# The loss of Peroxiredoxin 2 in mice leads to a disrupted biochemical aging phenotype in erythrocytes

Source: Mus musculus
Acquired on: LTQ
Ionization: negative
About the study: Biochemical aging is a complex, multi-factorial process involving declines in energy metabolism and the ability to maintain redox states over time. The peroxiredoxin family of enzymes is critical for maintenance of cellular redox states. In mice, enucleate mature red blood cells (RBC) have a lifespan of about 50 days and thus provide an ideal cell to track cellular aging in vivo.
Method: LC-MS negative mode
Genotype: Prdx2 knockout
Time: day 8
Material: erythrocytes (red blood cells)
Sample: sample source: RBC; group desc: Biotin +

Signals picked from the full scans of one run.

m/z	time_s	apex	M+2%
340.5	344	8.8e3	-
394.0	344	7.3e3	-
415.1	344	7.2e3	-
603.9	344	5.8e3	-
322.9	344	5.1e3	-
217.2	344	4.6e3	-
390.5	344	3.0e3	-
529.3	345	1.4e4	-
617.9	345	1.4e4	-
189.2	345	9.6e3	-
371.2	345	6.3e3	-
522.7	345	6.1e3	-
276.3	345	5.9e3	-
555.8	345	5.7e3	-
611.9	345	5.6e3	-
687.6	345	4.3e3	-
373.3	345	1.6e4	-
400.9	345	1.1e4	-
425.4	345	9.8e3	-
819.0	345	8.0e3	-
667.3	345	7.7e3	-
677.9	345	7.2e3	-
437.4	345	6.4e3	-
829.7	345	6.0e3	-
240.6	345	6.0e3	-
384.5	345	5.4e3	-
386.5	345	5.2e3	-
302.2	345	5.2e3	-
376.5	345	4.8e3	-
691.0	345	4.6e3	-
931.2	345	3.8e3	-
901.0	345	3.8e3	-
616.6	345	3.5e3	-
682.5	345	3.4e3	-
411.5	345	3.1e3	-
180.1	345	9.4e3	-
442.5	345	8.2e3	-
864.1	345	8.2e3	-
694.4	345	7.7e3	-
360.5	345	6.3e3	-
385.2	345	6.2e3	-
619.8	345	6.1e3	-
605.0	345	5.6e3	-
108.0	345	5.3e3	-
372.1	345	5.2e3	-
463.7	345	5.0e3	-
507.8	345	4.9e3	-
287.3	345	4.8e3	-
272.3	345	4.1e3	-
359.4	346	1.4e4	-
482.6	346	1.1e4	-
506.1	346	1.1e4	-
421.4	346	8.6e3	-
236.2	346	8.5e3	-
580.2	346	8.2e3	-
666.8	346	7.7e3	-
855.3	346	7.7e3	-
805.3	346	7.1e3	-
562.6	346	5.4e3	-
592.4	346	4.7e3	-
897.0	346	3.9e3	-
494.4	346	2.7e3	-
638.4	346	1.2e4	-
877.7	346	1.1e4	-
716.6	346	7.6e3	-
720.7	346	7.1e3	-
511.3	346	6.1e3	-
408.7	346	5.9e3	-
375.4	346	5.4e3	-
610.4	346	5.2e3	-
382.4	346	4.4e3	-
506.5	347	1.3e4	-
444.3	347	1.2e4	-
830.2	347	9.4e3	-
314.9	347	9.4e3	-
125.1	347	9.2e3	-
427.6	347	6.8e3	-
901.5	347	6.1e3	-
302.6	347	5.7e3	-
676.8	347	5.6e3	-
243.2	347	1.6e4	-
848.2	347	1.3e4	-
857.5	347	1.1e4	-
483.2	347	5.7e3	-
695.7	347	5.4e3	-
389.2	347	4.8e3	-
913.1	347	3.6e3	-
736.9	347	3.4e3	-
537.5	347	1.3e4	-
655.7	347	7.2e3	-
483.9	347	7.0e3	-
556.3	347	6.8e3	-
310.3	347	5.7e3	-
422.2	347	4.9e3	-
378.5	347	4.7e3	-
734.7	347	4.6e3	-
654.6	347	4.4e3	-
292.4	347	4.3e3	-
388.1	347	4.2e3	-
597.2	347	3.3e3	-
857.3	348	1.3e4	-
464.5	348	9.4e3	-
141.1	348	8.7e3	-
794.2	348	8.7e3	-
706.5	348	7.9e3	-
340.4	348	7.8e3	-
878.4	348	5.9e3	-
240.2	348	5.6e3	-
825.0	348	5.1e3	-
607.5	348	5.0e3	-
321.7	348	4.6e3	-
238.2	348	4.5e3	-
468.3	348	4.4e3	-
263.2	348	4.1e3	-
456.5	348	4.1e3	-
743.5	348	3.9e3	-
892.1	348	3.8e3	-
563.6	348	3.3e3	-
262.3	348	2.8e3	-
561.6	348	1.5e4	-
618.0	348	1.3e4	-
765.3	348	9.8e3	-
393.5	348	9.2e3	-
817.3	348	7.7e3	-
330.1	348	7.4e3	-
697.8	348	7.3e3	-
413.3	348	6.7e3	-
383.4	348	6.7e3	-
690.4	348	6.5e3	-
237.2	348	6.5e3	-
457.2	348	6.2e3	-
477.5	348	5.9e3	-
722.6	348	5.8e3	-
868.5	348	5.4e3	-
565.6	348	3.9e3	-
392.6	349	1.1e4	-
363.5	349	1.1e4	-
497.3	349	1.0e4	-
644.7	349	6.5e3	-
619.6	349	6.4e3	-
540.4	349	5.8e3	-
463.5	349	5.7e3	-
606.4	349	5.4e3	-
900.7	349	5.3e3	-
430.3	349	5.2e3	-
467.1	349	4.3e3	-
669.7	349	3.3e3	-
232.2	349	9.8e3	-
496.4	349	9.5e3	-
868.0	349	8.7e3	-
557.9	349	8.5e3	-
899.4	349	7.5e3	-
708.5	349	7.2e3	-
429.0	349	5.9e3	-
431.4	349	5.3e3	-
449.5	349	5.1e3	-
342.4	349	4.5e3	-
610.9	349	3.8e3	-
716.0	349	3.5e3	-
645.9	350	1.2e4	-
369.0	350	1.1e4	-
894.2	350	9.2e3	-
731.5	350	8.3e3	-
903.8	350	7.2e3	-
919.5	350	5.3e3	-
234.2	350	4.8e3	-
807.1	350	4.8e3	-
751.4	350	4.8e3	-
896.2	350	4.1e3	-
289.3	350	3.2e3	-
228.3	350	1.1e4	-
618.7	350	9.8e3	-
694.1	350	9.6e3	-
705.0	350	8.9e3	-
386.9	350	7.4e3	-
909.9	350	6.6e3	-
722.0	350	5.4e3	-
336.5	350	4.9e3	-
775.7	350	1.4e4	-
709.5	350	8.9e3	-
679.7	350	8.8e3	-
780.1	350	8.6e3	-
476.5	350	8.2e3	-
416.6	350	6.3e3	-
216.3	350	5.3e3	-
582.2	350	3.9e3	-
604.3	350	3.3e3	-
871.2	351	1.6e4	-
392.3	351	1.3e4	-
819.1	351	1.1e4	-
766.4	351	6.0e3	-
433.5	351	5.3e3	-
684.5	351	3.6e3	-
272.3	351	5.8e3	-
140.2	351	5.3e3	-
439.3	351	5.3e3	-
329.0	352	1.4e4	-
338.5	352	8.8e3	-
680.2	352	8.4e3	-
694.9	352	7.1e3	-
